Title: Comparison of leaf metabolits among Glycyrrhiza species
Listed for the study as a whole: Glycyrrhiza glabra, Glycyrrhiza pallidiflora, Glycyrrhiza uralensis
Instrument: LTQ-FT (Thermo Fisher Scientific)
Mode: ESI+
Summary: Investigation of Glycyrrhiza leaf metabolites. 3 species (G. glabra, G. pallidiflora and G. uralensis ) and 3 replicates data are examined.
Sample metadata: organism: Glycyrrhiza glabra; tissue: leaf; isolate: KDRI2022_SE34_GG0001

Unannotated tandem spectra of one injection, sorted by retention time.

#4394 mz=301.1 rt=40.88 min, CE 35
Peak m/z	norm. int.
286.0	49
283.1	186
273.1	601
259.1	446
255.1	99
245.1	534
233.1	32
232.1	47
231.1	1000
229.1	31
203.1	89
175.1	85
167.1	681
163.0	208
161.0	168

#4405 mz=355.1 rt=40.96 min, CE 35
Peak m/z	norm. int.
337.2	58
327.1	86
285.1	107
229.1	32
211.1	56
179.1	79
153.1	1000

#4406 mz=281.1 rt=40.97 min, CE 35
Peak m/z	norm. int.
263.1	147
253.1	56
239.1	42
235.1	42
203.1	58
177.0	1000
171.1	59
131.1	397
123.0	31
103.1	40

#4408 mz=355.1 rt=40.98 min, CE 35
Peak m/z	norm. int.
337.2	43
327.2	74
285.2	105
229.0	34
211.1	58
179.0	77
153.0	1000

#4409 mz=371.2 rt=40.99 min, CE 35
Peak m/z	norm. int.
315.1	1000
287.3	65

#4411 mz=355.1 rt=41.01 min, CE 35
Peak m/z	norm. int.
327.2	82
285.1	104
229.1	34
211.1	58
179.1	86
153.0	1000

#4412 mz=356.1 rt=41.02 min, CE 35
Peak m/z	norm. int.
328.2	84
327.1	36
286.1	80
285.0	71
212.2	40
211.1	40
180.1	40
179.1	78
154.1	350
153.1	1000

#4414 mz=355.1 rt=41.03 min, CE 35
Peak m/z	norm. int.
337.1	33
327.2	84
285.2	117
229.0	32
211.1	57
179.0	72
153.0	1000

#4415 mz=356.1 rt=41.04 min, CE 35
Peak m/z	norm. int.
338.1	34
328.2	80
327.3	34
286.2	102
285.1	56
212.1	46
180.1	41
179.1	68
154.0	406
153.0	1000

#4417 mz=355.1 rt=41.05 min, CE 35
Peak m/z	norm. int.
337.2	34
327.2	80
285.2	107
229.0	31
211.1	60
179.0	84
153.0	1000

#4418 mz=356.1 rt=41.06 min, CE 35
Peak m/z	norm. int.
338.1	38
328.2	92
286.1	102
285.2	61
212.1	49
211.1	34
180.1	40
179.0	66
154.1	391
153.0	1000

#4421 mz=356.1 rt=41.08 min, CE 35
Peak m/z	norm. int.
338.1	44
328.2	82
327.1	34
286.1	84
285.1	57
212.2	43
211.1	37
180.1	38
179.0	71
154.0	373
153.0	1000

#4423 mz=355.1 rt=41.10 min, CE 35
Peak m/z	norm. int.
337.2	44
327.2	72
285.1	102
229.1	35
211.2	60
179.0	72
153.0	1000

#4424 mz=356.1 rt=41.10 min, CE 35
Peak m/z	norm. int.
338.2	61
328.2	95
286.2	107
285.1	53
230.2	30
212.2	44
180.1	39
179.1	73
154.0	412
153.0	1000

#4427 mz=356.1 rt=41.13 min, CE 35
Peak m/z	norm. int.
338.2	74
337.2	50
328.1	84
327.2	36
286.1	98
285.1	56
212.1	41
211.1	35
180.1	43
179.1	73
154.1	377
153.0	1000

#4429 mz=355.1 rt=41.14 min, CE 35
Peak m/z	norm. int.
337.2	84
327.1	68
285.1	113
229.1	33
211.1	59
183.1	31
179.1	75
153.0	1000

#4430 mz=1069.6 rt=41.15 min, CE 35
Peak m/z	norm. int.
1051.7	231
1041.6	410
1041.0	83
1033.4	89
1026.3	110
1023.4	416
998.5	385
952.8	225
951.8	350
947.8	96
940.5	293
929.4	82
925.4	129
907.6	187
841.5	167
769.7	104
759.5	326
743.5	91
741.7	90
735.1	85
731.5	123
713.3	1000

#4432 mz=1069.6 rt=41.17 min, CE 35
Peak m/z	norm. int.
1051.5	1000
1041.7	941
1023.5	394
998.5	471
971.8	304
952.8	310
951.8	244
950.9	359
940.6	289
938.5	295
907.5	973
884.6	291
867.6	536
865.6	427
841.7	372
779.5	337
777.6	316
759.4	813
741.4	284
731.2	286
713.5	500
544.3	294

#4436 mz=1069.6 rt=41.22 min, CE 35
Peak m/z	norm. int.
1041.8	238
1023.6	291
1013.1	198
1009.8	135
1005.6	127
999.2	114
968.8	175
959.5	100
949.4	112
943.7	160
907.7	299
821.2	193
791.6	151
759.5	107
750.4	171
743.9	212
713.3	1000
676.1	133
577.2	167
569.6	229
551.2	188
423.0	269

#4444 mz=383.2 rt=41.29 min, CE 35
Peak m/z	norm. int.
365.2	1000
309.2	251
295.2	70
255.2	90

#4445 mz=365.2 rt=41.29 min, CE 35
Peak m/z	norm. int.
309.2	1000
295.1	104
267.1	55
255.1	134
241.2	46
203.1	30

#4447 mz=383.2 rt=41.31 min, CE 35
Peak m/z	norm. int.
365.2	1000
309.2	268
295.3	67
255.2	95

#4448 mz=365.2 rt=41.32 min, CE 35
Peak m/z	norm. int.
309.2	1000
295.1	110
267.1	52
255.1	137
241.2	46
203.2	34

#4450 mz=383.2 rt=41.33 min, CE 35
Peak m/z	norm. int.
365.2	1000
309.2	260
295.3	64
255.1	89

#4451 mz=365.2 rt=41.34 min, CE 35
Peak m/z	norm. int.
309.2	1000
295.2	111
267.1	52
255.2	144
241.2	48
203.2	34

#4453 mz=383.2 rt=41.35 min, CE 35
Peak m/z	norm. int.
365.2	1000
309.2	271
295.1	67
255.2	95

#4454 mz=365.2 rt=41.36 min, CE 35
Peak m/z	norm. int.
309.2	1000
295.2	107
267.2	60
255.1	132
241.3	41
203.1	31

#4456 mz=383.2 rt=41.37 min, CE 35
Peak m/z	norm. int.
365.2	1000
309.2	258
295.2	57
255.2	94

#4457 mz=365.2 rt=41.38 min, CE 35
Peak m/z	norm. int.
309.2	1000
295.1	111
267.1	55
255.2	136
241.3	48

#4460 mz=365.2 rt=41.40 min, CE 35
Peak m/z	norm. int.
309.2	1000
295.2	109
267.1	57
255.2	142
241.2	48

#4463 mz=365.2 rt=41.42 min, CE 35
Peak m/z	norm. int.
309.2	1000
295.1	112
267.1	50
255.1	133
241.2	46
203.1	32

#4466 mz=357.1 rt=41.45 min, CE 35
Peak m/z	norm. int.
339.2	40
301.1	1000
221.1	56
165.0	76
163.0	158

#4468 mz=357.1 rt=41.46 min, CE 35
Peak m/z	norm. int.
339.2	40
301.1	1000
221.1	52
165.1	77
163.0	166

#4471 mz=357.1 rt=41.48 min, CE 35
Peak m/z	norm. int.
339.2	36
301.1	1000
221.2	56
165.0	77
163.0	165

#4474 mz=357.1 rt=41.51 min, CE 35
Peak m/z	norm. int.
339.2	40
301.1	1000
221.2	53
165.1	85
163.1	149

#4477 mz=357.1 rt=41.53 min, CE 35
Peak m/z	norm. int.
339.1	41
301.1	1000
221.1	44
165.0	75
163.0	144

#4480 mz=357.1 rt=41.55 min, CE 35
Peak m/z	norm. int.
339.2	70
301.1	1000
273.2	30
221.1	47
165.1	78
163.1	154

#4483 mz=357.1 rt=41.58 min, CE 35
Peak m/z	norm. int.
339.3	239
301.1	1000
273.2	34
221.1	44
165.1	75
163.1	142

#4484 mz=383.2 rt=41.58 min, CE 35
Peak m/z	norm. int.
365.2	1000
327.3	240
326.4	50
315.1	33
309.2	238
295.3	47
255.1	68

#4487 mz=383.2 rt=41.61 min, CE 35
Peak m/z	norm. int.
365.2	1000
355.1	34
341.3	50
327.2	378
326.2	59
315.1	53
309.2	216
295.1	47
255.2	67

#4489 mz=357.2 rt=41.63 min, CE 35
Peak m/z	norm. int.
339.2	1000
315.1	85
301.1	398
297.2	37
259.2	40
241.2	58

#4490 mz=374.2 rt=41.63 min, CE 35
Peak m/z	norm. int.
357.1	1000

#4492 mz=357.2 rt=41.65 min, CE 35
Peak m/z	norm. int.
339.2	1000
315.1	97
301.1	295
297.2	43
259.2	44
241.2	63

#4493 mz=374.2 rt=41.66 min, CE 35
Peak m/z	norm. int.
357.1	1000

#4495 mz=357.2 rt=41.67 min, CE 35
Peak m/z	norm. int.
339.2	1000
315.2	91
301.1	263
297.2	36
259.2	41
241.2	59

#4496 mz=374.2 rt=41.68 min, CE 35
Peak m/z	norm. int.
357.1	1000

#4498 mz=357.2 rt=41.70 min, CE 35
Peak m/z	norm. int.
339.2	1000
315.2	99
301.1	275
297.2	39
259.2	43
241.2	61

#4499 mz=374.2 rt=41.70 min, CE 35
Peak m/z	norm. int.
357.0	1000

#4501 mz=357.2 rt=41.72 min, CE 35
Peak m/z	norm. int.
339.2	1000
315.2	100
301.1	262
297.3	44
259.1	42
241.1	70

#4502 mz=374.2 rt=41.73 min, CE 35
Peak m/z	norm. int.
357.1	1000

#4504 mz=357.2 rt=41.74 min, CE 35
Peak m/z	norm. int.
339.1	1000
315.1	108
301.0	284
297.2	46
259.1	41
241.2	68

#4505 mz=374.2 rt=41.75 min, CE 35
Peak m/z	norm. int.
357.1	1000

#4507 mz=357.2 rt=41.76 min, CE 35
Peak m/z	norm. int.
339.2	1000
315.2	117
301.1	332
297.3	53
259.2	50
241.2	74

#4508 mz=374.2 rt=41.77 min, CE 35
Peak m/z	norm. int.
357.0	1000

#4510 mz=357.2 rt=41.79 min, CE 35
Peak m/z	norm. int.
339.2	1000
315.1	139
301.1	378
297.2	61
259.1	57
241.1	84

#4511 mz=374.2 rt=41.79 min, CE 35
Peak m/z	norm. int.
357.0	1000

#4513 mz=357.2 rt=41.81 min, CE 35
Peak m/z	norm. int.
339.2	1000
315.1	179
301.0	456
297.2	86
285.1	47
259.1	66
241.1	94

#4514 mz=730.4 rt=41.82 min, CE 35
Peak m/z	norm. int.
713.2	324
712.2	1000
703.4	65
700.3	41
694.2	292
688.8	64
677.9	41
676.4	51
675.1	64
674.1	240
672.4	51
669.6	83
661.3	46
659.3	57
658.4	126
640.0	53
626.3	98
579.2	147
558.4	44
554.1	45
552.4	52
359.6	42

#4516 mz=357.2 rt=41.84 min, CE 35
Peak m/z	norm. int.
339.1	1000
315.1	221
301.1	596
297.2	110
285.1	94
283.2	36
259.1	84
241.2	110
237.2	47
219.1	65

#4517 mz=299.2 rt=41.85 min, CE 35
Peak m/z	norm. int.
243.1	1000
175.1	97
